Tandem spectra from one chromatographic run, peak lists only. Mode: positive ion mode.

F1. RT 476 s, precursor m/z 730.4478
peaks = [(216.1180, 40), (260.1633, 51), (300.1540, 45), (306.1738, 55), (563.3685, 55), (672.4299, 46), (673.4553, 64), (727.4963, 64), (728.4921, 100), (730.4565, 88)]

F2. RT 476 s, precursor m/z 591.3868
peaks = [(109.1040, 17), (181.0770, 19), (311.3132, 18), (338.6589, 20), (479.2626, 66), (480.2647, 23), (515.3901, 23), (537.3920, 24), (589.4008, 22), (591.3912, 100)]

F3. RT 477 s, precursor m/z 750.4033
peaks = [(631.4313, 6), (653.3118, 5), (654.3275, 4), (693.3451, 21), (694.3470, 8), (695.3501, 6), (709.3804, 100), (710.3845, 49), (711.3784, 43), (712.3798, 21)]

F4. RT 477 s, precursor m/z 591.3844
peaks = [(143.0091, 16), (282.2854, 15), (461.2494, 21), (480.2619, 27), (499.0645, 15), (517.3206, 23), (554.3480, 16), (589.1232, 16), (589.4131, 23), (591.3846, 100)]

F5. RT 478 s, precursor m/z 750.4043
peaks = [(631.4336, 6), (655.3120, 8), (693.3508, 28), (694.3583, 8), (695.3521, 11), (709.3773, 100), (710.3837, 62), (711.3793, 54), (712.3802, 28), (713.3694, 7)]

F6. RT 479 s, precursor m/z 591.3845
peaks = [(264.2801, 16), (309.3353, 15), (310.3043, 16), (367.1249, 15), (376.1759, 19), (461.2571, 19), (462.2514, 15), (479.2598, 28), (589.4282, 27), (591.3845, 100)]

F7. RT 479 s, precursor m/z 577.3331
peaks = [(168.9393, 72), (186.9490, 38), (240.9581, 80), (242.9559, 100), (409.1448, 62), (411.1392, 43), (412.1612, 40), (537.2402, 34), (575.3924, 50), (577.3391, 33)]

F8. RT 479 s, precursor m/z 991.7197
peaks = [(365.1927, 5), (477.3189, 100), (478.3220, 27), (479.3282, 9), (537.3929, 19), (538.3957, 6)]

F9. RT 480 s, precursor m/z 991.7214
peaks = [(153.0536, 7), (171.0619, 4), (253.0774, 4), (365.1949, 14), (366.2036, 4), (477.3197, 100), (478.3175, 27), (479.3254, 9), (537.3925, 25), (538.3940, 5)]

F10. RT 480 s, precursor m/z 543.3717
peaks = [(162.9338, 31), (197.0793, 33), (221.0790, 30), (240.9867, 34), (329.1081, 64), (405.1402, 32), (450.3091, 30), (540.3954, 100), (541.4052, 38), (543.3781, 34)]

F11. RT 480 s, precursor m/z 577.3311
peaks = [(168.9361, 54), (240.9587, 100), (241.9703, 28), (242.9594, 44), (409.1537, 39), (410.1454, 56), (411.1425, 43), (519.2145, 30), (575.4066, 58), (577.3271, 46)]

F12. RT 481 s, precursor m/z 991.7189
peaks = [(153.0545, 15), (171.0654, 10), (305.1721, 4), (365.1931, 5), (417.2954, 6), (477.3193, 100), (478.3209, 28), (479.3255, 5), (537.3951, 13), (538.3956, 5)]

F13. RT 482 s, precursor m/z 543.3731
peaks = [(180.9442, 32), (197.0783, 22), (202.9669, 25), (230.9892, 31), (236.9461, 23), (304.1172, 24), (478.3362, 22), (539.3896, 30), (540.3951, 100), (541.4025, 33)]

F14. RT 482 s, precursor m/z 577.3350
peaks = [(168.9369, 40), (186.9490, 32), (222.9493, 33), (240.9603, 100), (242.9534, 42), (409.1441, 64), (519.2211, 32), (535.2369, 62), (538.2452, 24), (577.3314, 53)]

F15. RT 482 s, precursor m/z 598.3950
peaks = [(166.0887, 15), (246.1400, 12), (256.0968, 13), (313.7372, 12), (316.0688, 14), (505.3448, 15), (592.8201, 13), (595.3737, 23), (596.3873, 12), (598.3990, 100)]

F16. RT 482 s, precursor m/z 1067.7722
peaks = [(234.1124, 36), (424.0938, 19), (500.3742, 19), (551.4016, 32), (553.3683, 100), (554.3695, 54), (555.3768, 55), (558.3747, 26), (560.4041, 28), (684.9438, 18)]

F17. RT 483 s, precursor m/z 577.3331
peaks = [(122.9608, 20), (142.9928, 21), (168.9375, 27), (170.9405, 27), (220.1335, 23), (240.9602, 100), (241.9615, 27), (503.1675, 20), (519.2119, 39), (535.2302, 20)]

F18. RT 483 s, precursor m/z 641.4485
peaks = [(130.1589, 34), (133.0735, 16), (205.1754, 17), (242.1212, 18), (278.1422, 17), (283.2685, 20), (365.1913, 35), (477.3181, 100), (478.3256, 43), (641.4571, 17)]

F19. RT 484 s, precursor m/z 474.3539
peaks = [(116.0539, 28), (117.0523, 40), (142.0564, 27), (153.0547, 76), (171.0630, 40), (172.1146, 89), (362.2299, 56), (363.2363, 38), (365.1868, 29), (474.3565, 100)]

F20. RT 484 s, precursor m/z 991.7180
peaks = [(171.0674, 9), (417.2996, 9), (473.1037, 10), (474.3545, 59), (475.3582, 23), (477.3173, 86), (478.3193, 26), (479.3286, 16), (537.3942, 100), (538.3956, 29)]

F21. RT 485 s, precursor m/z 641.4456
peaks = [(132.0618, 36), (153.0545, 97), (161.0589, 41), (261.1349, 40), (311.0673, 36), (333.2160, 40), (365.1930, 37), (477.3186, 100), (537.3909, 90), (639.0520, 37)]

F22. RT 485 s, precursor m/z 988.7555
peaks = [(172.1158, 10), (471.1091, 15), (473.1063, 19), (474.3560, 100), (475.3631, 34), (477.3215, 52), (478.3217, 10), (537.3950, 63), (538.3995, 24), (539.3954, 10)]

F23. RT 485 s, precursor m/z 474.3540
peaks = [(147.1172, 24), (173.0352, 32), (249.0658, 100), (250.0727, 43), (305.1287, 97), (306.1353, 22), (361.1939, 49), (362.1932, 38), (362.2232, 44), (474.3527, 57)]

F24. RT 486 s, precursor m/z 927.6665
peaks = [(413.2672, 9), (537.3945, 100), (538.3982, 33), (539.3964, 11)]

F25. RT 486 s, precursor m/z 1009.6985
peaks = [(495.3000, 35), (496.3035, 13), (537.3956, 100), (538.3973, 35), (539.3986, 11)]

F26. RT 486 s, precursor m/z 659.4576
peaks = [(223.1427, 80), (228.1427, 56), (246.1454, 46), (269.1513, 89), (292.1531, 75), (353.2087, 67), (465.3300, 47), (538.3864, 55), (598.4047, 51), (599.4390, 100)]

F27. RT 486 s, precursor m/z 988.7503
peaks = [(172.1143, 17), (362.2311, 17), (472.3382, 19), (473.1013, 16), (474.3554, 100), (475.3587, 32), (477.3201, 30), (537.3936, 60), (538.3959, 28), (539.4006, 16)]

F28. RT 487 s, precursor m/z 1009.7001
peaks = [(495.3008, 45), (496.3022, 18), (537.3961, 100), (538.3986, 39), (539.3981, 13)]

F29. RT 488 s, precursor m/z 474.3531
peaks = [(149.1797, 14), (153.0503, 17), (249.0668, 100), (288.0499, 13), (305.1291, 45), (307.1390, 15), (361.1912, 57), (362.1997, 25), (417.2509, 15), (472.3420, 32)]

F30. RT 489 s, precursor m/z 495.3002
peaks = [(108.0838, 35), (145.9618, 37), (190.8779, 35), (222.1197, 33), (266.7099, 41), (318.7877, 32), (379.2136, 34), (491.4697, 34), (492.3394, 35), (495.2975, 100)]

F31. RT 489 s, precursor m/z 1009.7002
peaks = [(226.9512, 9), (362.9334, 8), (447.1274, 7), (467.4753, 8), (495.2971, 40), (496.3020, 17), (497.2874, 8), (537.3932, 100), (538.3862, 30), (539.3875, 11)]

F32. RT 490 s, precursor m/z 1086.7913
peaks = [(202.1223, 6), (248.1293, 18), (266.1413, 5), (400.2456, 5), (460.2701, 7), (512.3742, 10), (572.3940, 100), (573.3966, 33), (574.4001, 11)]

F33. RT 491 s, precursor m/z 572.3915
peaks = [(202.1219, 32), (248.1272, 47), (249.1295, 17), (266.1374, 18), (288.1218, 15), (400.2440, 21), (460.2661, 35), (512.3690, 28), (513.3743, 15), (572.3909, 100)]

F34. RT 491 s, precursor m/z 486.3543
peaks = [(244.0940, 14), (262.1026, 17), (263.1083, 13), (317.0558, 9), (347.3755, 10), (374.2306, 81), (375.2323, 33), (375.4192, 10), (376.2308, 16), (486.3519, 100)]

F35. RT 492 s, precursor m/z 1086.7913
peaks = [(248.1265, 10), (400.2523, 9), (512.3773, 17), (572.3907, 100), (572.4930, 7), (573.4028, 47), (574.3994, 22), (574.4064, 18), (575.4076, 10), (577.3371, 11)]

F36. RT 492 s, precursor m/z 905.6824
peaks = [(157.0648, 8), (220.1151, 8), (256.2366, 8), (275.9737, 11), (306.8998, 8), (391.2801, 13), (392.2480, 10), (537.3921, 100), (538.4000, 22), (799.8404, 8)]

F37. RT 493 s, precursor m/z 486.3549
peaks = [(111.9348, 4), (200.0792, 4), (261.9392, 4), (262.1060, 20), (263.1089, 6), (374.2302, 59), (374.8489, 5), (375.2311, 14), (376.2449, 6), (486.3539, 100)]

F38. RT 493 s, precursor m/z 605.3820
peaks = [(276.1599, 17), (291.3590, 14), (447.1258, 14), (537.3921, 100), (538.4028, 33), (539.3686, 17), (539.4042, 13), (602.4413, 22), (602.8884, 15), (603.4084, 21)]

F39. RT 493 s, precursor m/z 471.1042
peaks = [(102.0613, 31), (128.1365, 37), (128.1680, 38), (172.1140, 100), (173.1204, 45), (219.9971, 32), (252.8802, 31), (378.3444, 34), (405.2081, 32), (469.4509, 39)]

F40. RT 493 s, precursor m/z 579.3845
peaks = [(168.9381, 72), (179.0735, 31), (188.9479, 34), (240.9573, 91), (242.9558, 51), (409.1468, 47), (576.4035, 39), (577.3727, 57), (577.8713, 33), (579.3804, 100)]

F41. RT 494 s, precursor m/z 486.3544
peaks = [(184.8896, 8), (219.1101, 9), (237.1805, 8), (262.1071, 29), (370.3666, 9), (374.2312, 79), (375.2314, 23), (376.2329, 9), (478.6610, 7), (486.3569, 100)]

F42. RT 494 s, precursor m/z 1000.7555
peaks = [(304.3088, 7), (374.2248, 13), (486.3549, 100), (487.3553, 24), (488.3579, 9), (537.3951, 52), (537.4813, 8), (538.3988, 14), (540.4058, 8), (594.3878, 7)]

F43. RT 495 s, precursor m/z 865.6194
peaks = [(129.9865, 10), (200.9789, 10), (233.9638, 9), (329.1814, 9), (354.2551, 10), (781.8433, 10), (804.4973, 14), (858.9537, 11), (862.5887, 13), (865.6286, 100)]

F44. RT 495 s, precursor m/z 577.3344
peaks = [(129.9865, 34), (168.9352, 36), (170.9412, 23), (240.9587, 100), (242.9624, 51), (409.1545, 31), (574.3911, 23), (574.4324, 40), (575.3817, 24), (575.4071, 23)]

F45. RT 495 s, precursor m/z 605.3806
peaks = [(182.7847, 13), (189.1312, 14), (190.1264, 11), (276.1608, 18), (535.9016, 12), (537.3907, 100), (538.3978, 33), (539.4097, 21), (584.3712, 12), (603.4319, 13)]

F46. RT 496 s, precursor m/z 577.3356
peaks = [(168.9360, 29), (170.9350, 31), (186.9474, 25), (240.9577, 100), (242.9573, 82), (409.1493, 25), (411.1403, 22), (556.4873, 20), (574.4337, 21), (575.4102, 48)]

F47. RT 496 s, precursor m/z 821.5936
peaks = [(132.9851, 7), (214.0249, 10), (222.0806, 7), (307.2003, 10), (392.2684, 7), (537.3882, 11), (682.3212, 7), (818.5050, 8), (818.5634, 7), (821.5955, 100)]

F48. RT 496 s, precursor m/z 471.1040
peaks = [(116.0506, 100), (149.0556, 30), (172.1152, 65), (174.1225, 33), (180.0819, 32), (237.2567, 33), (251.1237, 40), (286.0290, 28), (404.1836, 29), (468.3653, 35)]

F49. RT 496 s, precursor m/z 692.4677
peaks = [(228.0884, 51), (238.1373, 42), (284.1461, 41), (537.3870, 63), (538.3973, 44), (632.4381, 83), (634.4653, 49), (653.3139, 40), (689.4990, 58), (692.4662, 100)]

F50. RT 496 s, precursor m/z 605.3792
peaks = [(148.1167, 18), (190.1288, 18), (234.1564, 16), (258.1448, 15), (276.1557, 21), (322.1638, 14), (434.2924, 13), (537.3969, 100), (538.3980, 36), (603.4074, 31)]

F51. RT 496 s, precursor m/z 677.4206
peaks = [(129.9885, 28), (195.0986, 22), (207.1010, 34), (235.0959, 20), (279.0888, 56), (537.3911, 40), (561.3412, 21), (617.4047, 52), (618.4035, 48), (677.4253, 100)]

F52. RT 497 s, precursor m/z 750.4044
peaks = [(331.1414, 4), (631.4302, 4), (653.3122, 7), (693.3481, 23), (694.3517, 12), (695.3476, 13), (709.3790, 100), (710.3811, 53), (711.3777, 56), (712.3813, 20)]

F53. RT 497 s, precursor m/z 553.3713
peaks = [(238.1095, 41), (263.1906, 65), (296.3376, 43), (298.3494, 100), (313.1817, 89), (322.3121, 44), (550.6260, 96), (551.3610, 59), (551.4153, 61), (551.6347, 41)]

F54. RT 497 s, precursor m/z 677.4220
peaks = [(207.0956, 28), (239.0888, 27), (261.0707, 26), (279.0855, 26), (297.0919, 35), (537.3889, 31), (538.4113, 38), (617.4015, 37), (675.4615, 29), (677.4238, 100)]

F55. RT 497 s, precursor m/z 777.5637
peaks = [(203.1029, 6), (265.1510, 6), (265.9539, 6), (337.1217, 7), (371.1549, 8), (535.2735, 6), (537.3821, 10), (775.5096, 12), (775.6117, 8), (777.5646, 100)]

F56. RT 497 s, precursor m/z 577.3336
peaks = [(114.1441, 22), (135.1142, 19), (168.9384, 34), (170.9362, 18), (188.8232, 18), (240.9595, 100), (242.9599, 50), (295.1937, 19), (409.1391, 98), (575.3990, 32)]

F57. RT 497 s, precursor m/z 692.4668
peaks = [(200.0838, 35), (223.1048, 40), (311.2883, 33), (610.4666, 38), (632.4518, 49), (633.4647, 45), (654.3312, 46), (655.3098, 37), (690.5250, 33), (692.4636, 100)]

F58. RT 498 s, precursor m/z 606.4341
peaks = [(149.0954, 27), (221.1204, 18), (235.1301, 24), (276.1611, 42), (322.1627, 20), (494.3030, 17), (537.3967, 100), (538.3964, 25), (539.3956, 27), (606.4340, 27)]

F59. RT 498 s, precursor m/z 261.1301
peaks = [(156.0837, 47), (202.0774, 56), (217.0743, 36), (232.1036, 25), (244.0832, 30), (244.1057, 59), (245.1073, 39), (248.1047, 36), (259.1186, 37), (261.1320, 100)]

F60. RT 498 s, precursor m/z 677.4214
peaks = [(187.0737, 38), (207.1021, 34), (233.0768, 45), (237.0717, 37), (239.0895, 33), (279.0876, 51), (505.2711, 48), (617.4109, 40), (675.4527, 33), (677.4164, 100)]

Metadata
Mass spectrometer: maXis
Run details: material: natural product library compound MLS001140934; run type: standard; method: Bruker maXis qTOF, positive ESI, C18 reversed phase LC-MS/MS
Data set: NIH Natural Products Library
